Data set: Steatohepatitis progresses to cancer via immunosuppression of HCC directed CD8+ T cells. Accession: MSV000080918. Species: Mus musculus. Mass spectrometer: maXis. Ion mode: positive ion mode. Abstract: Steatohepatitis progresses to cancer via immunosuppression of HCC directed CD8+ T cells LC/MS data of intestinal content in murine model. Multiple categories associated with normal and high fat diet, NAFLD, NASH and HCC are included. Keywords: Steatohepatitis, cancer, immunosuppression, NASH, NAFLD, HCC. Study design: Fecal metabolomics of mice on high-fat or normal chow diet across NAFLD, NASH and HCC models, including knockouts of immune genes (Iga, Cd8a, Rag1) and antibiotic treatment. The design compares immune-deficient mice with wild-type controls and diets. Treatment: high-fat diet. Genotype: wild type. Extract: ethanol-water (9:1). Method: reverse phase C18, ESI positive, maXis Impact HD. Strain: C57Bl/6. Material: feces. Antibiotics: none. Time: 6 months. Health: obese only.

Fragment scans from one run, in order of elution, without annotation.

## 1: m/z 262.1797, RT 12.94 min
116.9705|79, 127.0759|71, 194.0159|58, 204.1353|58,
217.8939|79, 218.8725|90, 219.1260|55, 233.8959|153,
260.1542|55, 262.1821|999

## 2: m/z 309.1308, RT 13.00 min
133.0041|196, 162.0534|69, 166.1657|108, 177.9956|83,
181.0857|118, 195.8871|93, 213.2355|118, 241.0267|69,
253.1502|88, 289.1935|122, 300.8470|83, 307.1014|83,
307.2626|103, 309.1278|999

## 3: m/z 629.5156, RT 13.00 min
95.0912|50, 285.0219|48, 366.3372|55, 593.4830|160,
609.4772|95, 611.4998|132, 612.5093|53, 613.5175|45,
626.4080|77, 626.4829|390, 626.5480|119, 627.4342|245,
627.4997|999, 629.5112|830

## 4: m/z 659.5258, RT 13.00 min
116.9578|68, 161.1396|68, 187.1548|74, 218.1502|64,
367.8680|78, 396.2174|239, 471.3835|78, 523.4744|288,
638.4368|74, 656.4530|116, 656.5210|246, 657.4472|155,
657.5385|999, 659.5318|906

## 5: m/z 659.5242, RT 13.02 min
235.1283|86, 381.2590|55, 396.2123|70, 419.2278|46,
519.4034|63, 523.4607|73, 524.4756|57, 617.3914|82,
625.3304|45, 627.4388|58, 655.5559|55, 656.5211|304,
657.5412|660, 659.5255|999

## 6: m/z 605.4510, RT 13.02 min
264.2838|79, 267.1272|104, 279.2321|97, 307.2560|91,
491.3921|83, 507.3845|116, 571.5027|77, 587.5075|133,
589.5255|199, 590.5156|164, 603.3942|131, 603.4614|120,
603.5043|261, 605.4530|999

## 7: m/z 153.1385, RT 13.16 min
109.1029|47, 110.0731|62, 125.0813|79, 133.9281|57,
153.1363|999

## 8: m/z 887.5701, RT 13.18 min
485.2420|224, 503.2415|310, 504.2536|159, 521.2504|128,
531.2330|341, 532.2536|178, 549.2463|161, 559.2347|209,
591.2562|878, 592.2626|539, 608.2604|213, 609.2679|567,
870.5765|187, 887.5722|999

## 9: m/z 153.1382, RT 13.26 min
136.0944|50, 153.1391|999

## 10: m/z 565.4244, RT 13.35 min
101.0722|54, 173.0936|142, 174.1001|64, 201.0894|46,
258.1542|238, 259.1615|73, 264.2679|139, 330.2516|330,
331.2567|45, 405.3813|111, 544.5060|206, 545.4996|49,
562.3974|47, 565.4230|999

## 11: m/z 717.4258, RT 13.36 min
142.9355|70, 193.1540|65, 441.2126|88, 497.2784|999,
497.7836|54, 498.2805|180, 499.2909|65, 515.2947|55,
679.1924|64, 694.4396|55, 714.5760|230, 715.5279|64,
715.5741|152, 717.4269|949

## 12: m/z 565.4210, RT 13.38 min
164.9202|49, 173.0908|157, 191.1015|58, 243.1355|55,
258.1584|207, 264.2698|63, 282.2726|66, 310.2938|59,
330.2552|211, 331.2578|95, 405.3651|48, 544.5013|45,
545.5211|59, 565.4222|999

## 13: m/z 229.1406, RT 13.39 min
141.9823|41, 142.9908|33, 147.0492|43, 160.0895|23,
162.9076|29, 163.9597|30, 170.9879|41, 181.9754|43,
182.8929|26, 183.9704|26, 202.1357|23, 229.1392|999

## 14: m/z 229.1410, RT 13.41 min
123.0578|60, 145.9537|97, 149.0892|53, 150.0652|60,
161.0085|46, 163.9627|87, 164.1021|48, 186.9752|76,
187.0491|35, 189.1262|83, 204.9844|64, 211.1298|62,
213.1159|81, 229.1412|999

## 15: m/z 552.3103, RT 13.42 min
142.9397|999, 282.2774|62, 287.6959|59, 312.2414|74,
330.2586|65, 459.2230|63, 511.2827|624, 512.2884|220,
513.2867|67, 529.2978|84, 530.3133|59, 549.5384|116,
550.4754|55, 550.6378|116

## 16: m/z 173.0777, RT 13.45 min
130.0598|111, 133.9273|136, 136.0856|55, 173.0774|999

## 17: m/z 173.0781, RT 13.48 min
130.0586|297, 133.9268|82, 173.0797|999

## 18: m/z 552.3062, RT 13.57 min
124.0852|84, 142.9373|999, 225.0411|95, 295.2886|81,
307.2685|81, 312.2502|202, 313.2409|143, 490.5091|77,
511.2805|568, 512.2878|143, 529.2877|117, 533.5082|79,
533.5520|86, 550.6310|224

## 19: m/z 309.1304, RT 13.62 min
81.0725|68, 95.0864|53, 109.1015|185, 145.1023|98,
167.0090|98, 210.1629|79, 225.1819|98, 263.0515|68,
307.1476|76, 307.1869|95, 309.1323|999

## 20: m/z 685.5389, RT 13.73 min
90.9741|42, 101.0699|172, 255.9326|34, 263.1599|58,
327.2734|45, 378.2708|39, 573.5186|46, 619.2717|39,
619.5579|37, 631.4670|51, 682.6291|65, 683.4127|48,
683.5186|253, 685.5334|999

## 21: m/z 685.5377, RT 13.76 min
101.0715|103, 263.1606|50, 324.1902|46, 445.3681|28,
446.3692|37, 612.5321|34, 666.6332|41, 682.5276|34,
682.5859|50, 682.6458|29, 683.4537|31, 683.5159|127,
683.5479|122, 685.5367|999

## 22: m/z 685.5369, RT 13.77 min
101.0706|302, 102.0732|54, 102.0924|44, 263.1611|78,
418.2484|35, 530.3754|38, 586.4243|35, 626.4682|35,
631.4755|40, 632.4630|41, 682.6421|53, 683.5229|172,
683.6463|40, 685.5365|999

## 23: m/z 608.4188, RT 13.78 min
132.0180|18, 149.1357|16, 155.1094|16, 267.1335|17,
302.2178|15, 308.2729|28, 330.2527|41, 568.5094|18,
605.3635|19, 605.4483|69, 605.5051|26, 606.3774|34,
606.4561|34, 608.4201|999

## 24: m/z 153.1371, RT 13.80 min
95.0474|59, 124.0852|83, 135.9718|61, 153.1351|999

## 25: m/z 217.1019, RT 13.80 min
119.0543|51, 120.0236|152, 133.9248|80, 176.9497|140,
193.0731|59, 217.1031|999

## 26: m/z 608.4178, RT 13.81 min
87.0442|69, 145.0224|62, 258.1576|66, 310.3138|62,
327.3441|62, 330.2468|79, 503.5308|64, 528.4920|60,
566.5789|96, 605.4041|116, 605.4534|229, 606.4395|193,
606.5326|94, 608.4216|999

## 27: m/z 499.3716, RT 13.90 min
101.0707|36, 133.0225|487, 134.0268|27, 140.9903|29,
160.0707|29, 161.0192|30, 270.0478|18, 362.0760|23,
392.0696|30, 411.3168|86, 420.2214|20, 446.1241|25,
497.4119|40, 499.3736|999

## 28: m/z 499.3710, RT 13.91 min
133.0225|186, 134.0242|31, 163.0712|14, 305.2376|11,
347.2512|11, 377.1943|10, 400.2319|11, 411.3213|21,
442.1551|14, 482.3786|13, 496.0839|12, 496.2816|11,
497.2677|21, 499.3717|999

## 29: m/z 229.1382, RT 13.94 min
115.9698|64, 123.0917|61, 142.1202|72, 145.9559|66,
168.0355|56, 181.9730|148, 186.1134|51, 186.9809|74,
188.0961|56, 190.1003|69, 190.9017|74, 204.0957|49,
211.1379|92, 229.1415|999

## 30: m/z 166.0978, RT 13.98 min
85.0513|46, 107.0598|70, 110.0578|70, 123.0428|84,
124.0836|362, 166.0964|999
